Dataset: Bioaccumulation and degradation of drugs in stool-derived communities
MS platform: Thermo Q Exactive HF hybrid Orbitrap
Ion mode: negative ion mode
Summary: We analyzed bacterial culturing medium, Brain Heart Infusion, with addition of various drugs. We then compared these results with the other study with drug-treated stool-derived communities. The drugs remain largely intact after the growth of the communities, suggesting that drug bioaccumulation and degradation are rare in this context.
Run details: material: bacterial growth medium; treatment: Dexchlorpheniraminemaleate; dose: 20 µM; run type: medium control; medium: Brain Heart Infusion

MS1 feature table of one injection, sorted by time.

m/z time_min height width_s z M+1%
447.210 2.67 2.9e5 2 - -
456.247 2.67 2.7e5 2 - -
245.126 2.67 2.7e5 4 - -
354.105 2.67 2.6e5 3 - -
269.052 2.67 2.4e5 2 - -
225.007 2.67 2.3e5 3 - -
468.220 2.67 2.2e5 4 - -
392.118 2.67 2.0e5 4 - -
233.155 2.67 1.9e5 8 - -
233.971 2.67 1.9e5 2 - -
263.071 2.68 1.2e6 2 - -
544.263 2.68 1.0e6 2 - -
191.055 2.68 8.1e5 3 - -
744.342 2.68 3.4e5 2 - -
269.137 2.68 2.9e5 2 - -
190.928 2.68 2.8e5 11 - -
351.087 2.68 2.6e5 5 - -
200.056 2.68 2.6e5 4 - -
317.045 2.68 2.3e5 2 - -
574.273 2.68 2.3e5 5 - -
463.205 2.68 2.1e5 2 - -
563.248 2.68 1.9e5 3 - -
61.033 2.68 1.8e5 2 - -
146.938 2.68 1.6e5 13 - -
495.258 2.69 3.5e5 3 - -
226.120 2.69 1.8e5 3 - -
457.231 2.69 1.8e5 6 - -
421.183 2.69 1.3e6 3 1 23
526.216 2.69 1.2e6 3 1 18
435.189 2.69 1.1e6 3 1 27
202.997 2.69 3.3e5 4 - -
484.242 2.70 1.4e6 3 1 26
226.039 2.70 1.1e6 4 - -
298.114 2.70 1.1e6 2 - -
68.995 2.70 9.3e5 20 - -
267.099 2.70 8.4e5 5 1 17
331.162 2.70 6.2e5 7 - -
186.038 2.70 6.1e5 3 - -
210.992 2.70 5.4e5 2 - -
317.136 2.70 4.9e5 2 - -
292.140 2.70 4.2e5 3 - -
61.279 2.70 3.3e5 2 - -
206.067 2.70 3.2e5 2 - -
389.205 2.70 3.1e5 5 - -
458.226 2.70 3.0e5 6 - -
61.278 2.70 3.0e5 5 - -
276.102 2.70 2.9e5 2 - -
396.054 2.70 2.7e5 2 - -
258.979 2.70 2.5e5 2 - -
201.099 2.70 2.5e5 2 - -
378.134 2.70 2.1e5 2 - -
216.051 2.70 1.9e5 5 - -
246.111 2.70 1.7e5 5 - -
204.088 2.70 1.5e5 5 - -
173.056 2.70 1.4e5 4 - -
359.108 2.70 1.4e5 2 - -
256.130 2.71 1.4e6 2 - -
170.990 2.71 1.3e6 2 - -
171.077 2.71 1.0e6 2 - -
628.311 2.71 9.2e5 3 1 39
753.380 2.71 8.9e5 3 1 34
259.091 2.71 8.5e5 2 - -
379.173 2.71 7.1e5 4 - -
476.153 2.71 6.5e5 4 1 23
375.189 2.71 4.0e5 5 - -
380.147 2.71 2.9e5 3 - -
459.210 2.71 2.9e5 4 - -
663.301 2.71 2.8e5 3 - -
313.152 2.71 2.6e5 2 - -
244.046 2.71 2.6e5 2 - -
260.114 2.71 2.1e5 3 - -
316.171 2.71 2.1e5 3 - -
644.327 2.71 1.9e5 2 - -
206.049 2.71 1.9e5 3 - -
217.976 2.71 1.9e5 2 - -
363.105 2.71 1.8e5 2 - -
604.284 2.71 1.3e5 2 - -
295.094 2.72 1.2e6 2 - -
182.057 2.72 8.1e5 3 - -
140.966 2.72 4.5e5 2 - -
119.047 2.72 4.0e5 2 - -
266.078 2.72 3.6e5 2 - -
191.003 2.72 3.5e5 5 - -
294.110 2.72 3.0e5 2 - -
372.105 2.72 2.6e5 2 - -
542.163 2.72 2.0e5 3 - -
357.178 2.72 2.0e5 2 - -
238.003 2.72 1.4e5 2 - -
502.252 2.72 1.3e5 4 - -
401.132 2.72 1.3e5 4 - -
128.959 2.72 1.3e5 6 - -
613.267 2.72 1.5e6 2 1 33
369.043 2.72 1.4e6 2 1 15
288.120 2.72 8.7e5 2 - -
811.422 2.72 8.6e5 2 1 47
163.024 2.72 6.8e5 3 - -
569.294 2.72 5.5e5 2 1 32
607.214 2.72 4.5e5 2 - -
428.215 2.72 3.5e5 3 - -
366.131 2.72 3.0e5 2 - -
263.107 2.72 2.9e5 3 - -
383.168 2.72 2.2e5 2 - -
471.210 2.72 1.3e5 3 - -
489.203 2.73 1.2e6 2 1 22
385.137 2.73 5.5e5 3 - -
456.210 2.73 3.6e5 3 - -
866.391 2.73 3.6e5 3 1 32
557.222 2.73 2.5e5 3 - -
470.189 2.73 2.5e5 3 - -
526.252 2.73 1.9e5 2 - -
165.001 2.73 1.9e5 2 - -
448.242 2.73 1.7e5 5 - -
380.176 2.73 1.4e5 3 - -
543.279 2.74 1.2e6 2 1 26
422.178 2.74 6.6e5 2 - -
188.056 2.74 3.8e5 2 - -
336.121 2.74 3.6e5 3 - -
660.313 2.74 3.5e5 3 - -
241.130 2.74 3.2e5 3 - -
445.194 2.74 3.0e5 5 - -
330.094 2.74 2.6e5 3 - -
514.252 2.74 2.5e5 2 - -
410.106 2.74 2.2e5 2 - -
352.064 2.74 1.8e5 2 - -
404.168 2.74 1.5e5 4 - -
308.125 2.74 7.5e5 2 - -
317.098 2.74 7.2e5 3 - -
371.121 2.74 4.8e5 2 - -
374.119 2.74 3.1e5 3 - -
478.191 2.74 2.9e5 2 - -
296.102 2.74 2.8e5 2 - -
476.215 2.74 2.4e5 2 - -
295.006 2.74 1.8e5 2 - -
566.752 2.74 1.7e5 2 - -
360.051 2.74 1.7e5 2 - -
213.088 2.74 1.6e5 4 - -
405.199 2.74 1.3e5 2 - -
413.070 2.75 1.1e6 2 - -
560.258 2.75 5.8e5 3 1 26
357.251 2.75 3.9e5 4 - -
216.099 2.75 2.7e5 4 - -
324.120 2.75 2.6e5 2 - -
197.012 2.75 2.5e5 1 - -
351.141 2.75 2.4e5 3 - -
261.099 2.75 2.0e5 2 - -
314.136 2.75 1.7e5 2 - -
377.086 2.75 1.7e5 2 - -
541.263 2.75 1.6e5 2 - -
210.088 2.76 1.1e6 2 1 12
209.066 2.76 1.0e6 3 1 10
685.320 2.76 9.5e5 3 2 65
341.109 2.76 4.6e5 2 - -
420.235 2.76 2.9e5 3 - -
657.323 2.76 2.2e5 2 - -
343.126 2.76 1.8e5 5 - -
355.235 2.76 1.7e5 3 - -
113.007 2.76 1.3e5 7 - -
746.357 2.77 5.8e5 3 1 39
444.210 2.77 3.7e5 4 - -
506.274 2.77 3.2e5 3 - -
583.201 2.77 2.4e5 2 - -
275.125 2.77 2.3e5 6 - -
716.349 2.77 2.2e5 3 - -
645.312 2.77 2.1e5 3 - -
325.017 2.77 2.0e5 3 - -
343.235 2.77 1.9e5 2 - -
506.155 2.77 1.9e5 2 - -
476.236 2.77 1.6e5 3 - -
555.352 2.77 1.5e5 2 - -
473.153 2.77 1.5e5 2 - -
264.073 2.77 1.4e5 6 - -
284.137 2.77 1.0e6 2 1 13
166.034 2.77 5.2e5 2 - -
251.079 2.77 4.3e5 3 - -
270.121 2.77 4.2e5 3 - -
430.194 2.77 3.5e5 3 - -
224.077 2.77 2.7e5 3 - -
307.115 2.77 2.1e5 3 - -
216.110 2.77 2.1e5 2 - -
366.215 2.77 1.9e5 2 - -
521.210 2.77 1.6e5 2 - -
224.023 2.78 6.8e5 3 - -
320.173 2.78 5.9e5 2 1 14
691.236 2.78 4.3e5 2 - -
500.237 2.78 4.0e5 3 - -
385.257 2.78 2.5e5 2 - -
343.162 2.78 2.4e5 2 - -
452.179 2.78 2.0e5 3 - -
421.246 2.78 1.8e5 3 - -
168.981 2.78 1.6e5 2 - -
339.087 2.78 1.6e5 2 - -
517.214 2.79 1.3e6 2 1 27
229.083 2.79 1.2e6 2 - -
504.148 2.79 1.1e6 4 1 23
387.189 2.79 9.6e5 2 - -
428.215 2.79 6.7e5 2 - -
338.184 2.79 5.3e5 3 1 16
572.115 2.79 3.8e5 2 - -
407.168 2.79 3.7e5 7 - -
327.168 2.79 2.5e5 2 - -
444.174 2.79 2.2e5 2 - -
278.088 2.79 1.8e5 2 - -
75.526 2.79 1.6e5 2 - -
571.274 2.79 1.6e5 2 - -
373.173 2.79 1.4e6 5 1 13
253.131 2.79 1.3e6 2 - -
318.131 2.79 9.5e5 2 - -
188.104 2.79 6.7e5 2 - -
431.178 2.79 5.6e5 4 - -
263.071 2.79 5.0e5 3 - -
180.077 2.79 4.1e5 2 - -
406.183 2.79 3.9e5 4 - -
513.232 2.79 3.8e5 2 - -
353.183 2.79 3.4e5 2 - -
549.088 2.79 3.4e5 2 - -
315.168 2.79 3.3e5 2 - -
287.136 2.79 3.1e5 4 - -
216.051 2.79 2.8e5 3 - -
101.071 2.79 2.8e5 2 - -
361.173 2.79 2.8e5 3 - -
369.043 2.79 2.7e5 2 - -
264.109 2.79 2.7e5 4 - -
231.060 2.79 2.3e5 2 - -
381.153 2.79 2.3e5 1 - -
172.022 2.79 2.2e5 2 - -
435.236 2.79 2.1e5 2 - -
272.125 2.79 2.1e5 3 - -
185.006 2.79 2.1e5 5 - -
525.197 2.79 1.8e5 2 - -
808.306 2.79 1.7e5 2 - -
273.121 2.79 1.6e5 2 - -
379.136 2.79 1.5e5 2 - -
546.242 2.79 1.4e5 2 - -
74.024 2.80 1.3e6 2 - -
499.253 2.80 1.2e6 2 1 31
392.114 2.80 1.1e6 2 - -
304.152 2.80 8.6e5 2 - -
290.136 2.80 8.1e5 3 - -
72.008 2.80 7.6e5 3 - -
429.199 2.80 6.5e5 3 - -
238.987 2.80 4.7e5 3 - -
180.981 2.80 4.2e5 3 - -
182.996 2.80 4.2e5 3 - -
295.094 2.80 3.4e5 3 - -
303.083 2.80 2.9e5 2 - -
105.031 2.80 2.7e5 2 - -
331.178 2.80 1.8e5 2 - -
344.146 2.80 1.5e5 4 - -
237.062 2.80 1.4e5 3 - -
403.149 2.81 1.0e6 2 - -
88.987 2.81 4.8e5 4 - -
586.285 2.81 4.3e5 3 - -
325.053 2.81 3.6e5 2 - -
447.210 2.81 3.1e5 4 - -
211.001 2.81 2.5e5 2 - -
300.120 2.81 1.4e5 5 - -
191.029 2.81 9.7e5 7 - -
546.735 2.81 8.9e5 2 - -
246.109 2.81 7.2e5 3 - -
297.086 2.81 6.7e5 2 - -
389.168 2.81 6.5e5 4 - -
279.018 2.81 5.4e5 2 - -
629.309 2.81 5.4e5 2 - -
85.028 2.81 4.9e5 5 - -
365.157 2.81 4.7e5 2 - -
604.247 2.81 3.8e5 5 - -
399.054 2.81 3.5e5 3 - -
345.050 2.81 3.0e5 2 - -
132.042 2.81 2.9e5 3 - -
262.057 2.81 2.8e5 3 - -
573.254 2.81 2.6e5 2 - -
148.061 2.81 2.1e5 2 - -
335.146 2.81 2.0e5 4 - -
390.151 2.81 1.9e5 3 - -
245.971 2.82 1.5e6 2 - -
147.042 2.82 1.3e6 2 - -
220.082 2.82 1.2e6 2 - -
138.984 2.82 1.1e6 2 - -
87.008 2.82 1.1e6 5 - -
191.011 2.82 9.7e5 3 - -
146.542 2.82 9.5e5 2 - -
195.992 2.82 8.4e5 2 - -
145.551 2.82 8.1e5 2 - -
183.970 2.82 7.9e5 2 - -
374.169 2.82 7.3e5 2 - -
293.099 2.82 7.1e5 2 - -
383.114 2.82 6.4e5 2 - -
315.081 2.82 6.2e5 2 - -
193.035 2.82 5.8e5 5 - -
676.307 2.82 4.3e5 2 - -
201.981 2.82 4.3e5 2 - -
191.034 2.82 4.2e5 7 - -
190.280 2.82 3.8e5 5 - -
419.131 2.82 3.8e5 2 - -
502.216 2.82 3.7e5 3 - -
474.221 2.82 3.7e5 5 - -
95.024 2.82 3.7e5 3 - -
404.187 2.82 3.2e5 2 - -
160.061 2.82 3.1e5 9 - -
393.994 2.82 3.1e5 2 - -
261.073 2.82 3.1e5 3 - -
405.071 2.82 3.0e5 3 - -
260.039 2.82 2.5e5 2 - -
303.962 2.82 2.5e5 3 - -
357.226 2.82 2.4e5 5 - -
296.027 2.82 2.0e5 2 - -
94.994 2.82 2.0e5 4 - -
319.078 2.82 1.9e5 4 - -
239.077 2.83 1.4e6 2 - -
280.104 2.83 1.4e6 3 - -
417.163 2.83 1.0e6 2 - -
345.141 2.83 5.1e5 5 - -
253.014 2.83 3.4e5 2 - -
459.138 2.83 2.6e5 2 - -
278.125 2.83 2.5e5 4 - -
132.923 2.83 2.5e5 5 - -
289.068 2.83 2.4e5 2 - -
658.307 2.83 2.4e5 4 - -
443.080 2.83 2.3e5 2 - -
387.237 2.83 2.2e5 4 - -
543.242 2.83 1.6e5 2 - -
86.024 2.83 1.4e5 4 - -
190.973 2.83 1.5e6 2 - -
174.088 2.83 1.2e6 2 - -
602.196 2.83 5.1e5 2 - -
333.093 2.83 1.4e5 2 - -
393.153 2.84 9.4e5 3 - -
456.210 2.84 8.5e5 3 - -
202.083 2.84 7.7e5 2 - -
343.210 2.84 5.9e5 3 - -
131.082 2.84 5.5e5 2 - -
324.168 2.84 4.3e5 3 - -
274.105 2.84 4.1e5 3 - -
337.126 2.84 3.9e5 3 - -
190.035 2.84 2.7e5 3 - -
416.179 2.84 2.0e5 2 - -
688.316 2.84 1.9e5 2 - -
386.241 2.84 1.3e5 4 - -
523.325 2.85 1.4e6 3 1 28
318.131 2.85 1.4e6 3 1 15
171.006 2.85 1.0e6 2 - -
308.099 2.85 7.0e5 3 - -
276.120 2.85 6.9e5 3 - -
293.049 2.85 5.2e5 2 - -
329.220 2.85 4.5e5 5 - -
343.235 2.85 3.1e5 2 - -
215.033 2.85 2.6e5 1 - -
201.135 2.85 2.4e5 1 - -
313.152 2.85 2.1e5 2 - -
415.184 2.85 2.1e5 2 - -
194.027 2.85 1.5e5 6 - -
291.120 2.85 1.4e5 3 - -
210.991 2.86 1.2e6 2 - -
315.204 2.86 8.7e5 3 1 16
511.098 2.86 6.3e5 1 - -
559.199 2.86 6.3e5 2 - -
701.274 2.86 4.9e5 2 - -
235.076 2.86 4.1e5 2 - -
385.173 2.86 4.0e5 2 - -
423.152 2.86 2.4e5 2 - -
367.136 2.86 2.1e5 2 - -
504.231 2.86 2.0e5 2 - -
159.077 2.86 2.0e5 3 - -
545.184 2.86 1.3e6 2 1 19
431.104 2.86 1.2e6 3 1 19
377.086 2.86 1.1e6 2 1 18
729.232 2.86 9.4e5 2 - -
547.226 2.86 8.4e5 2 2 60
459.045 2.86 4.8e5 2 - -
415.231 2.86 4.4e5 4 - -
96.780 2.86 3.7e5 2 - -
473.163 2.86 3.2e5 2 - -
537.168 2.86 3.2e5 3 - -
401.168 2.86 3.0e5 3 - -
122.072 2.86 2.8e5 2 - -
173.926 2.86 2.8e5 3 - -
499.180 2.86 2.6e5 2 - -
601.211 2.86 2.4e5 2 - -
533.137 2.86 2.4e5 2 - -
745.301 2.86 2.2e5 2 - -
446.152 2.86 1.6e5 2 - -
129.936 2.86 1.5e5 3 - -
500.284 2.86 1.5e5 2 - -
589.682 2.86 1.4e5 2 - -
441.034 2.86 1.4e5 2 - -
589.210 2.87 1.3e6 2 - -
341.109 2.87 1.3e6 3 1 16
558.216 2.87 9.2e5 2 - -
228.064 2.87 8.1e5 3 - -
598.285 2.87 5.9e5 2 1 31
722.301 2.87 5.8e5 2 1 47
250.093 2.87 5.6e5 4 - -
414.200 2.87 4.3e5 2 - -
167.997 2.87 3.7e5 2 - -
311.038 2.87 2.8e5 2 - -
166.062 2.87 2.6e5 2 - -
358.173 2.87 2.2e5 3 - -
416.252 2.87 2.2e5 2 - -
320.146 2.87 1.9e5 2 - -
475.131 2.87 1.9e5 2 - -
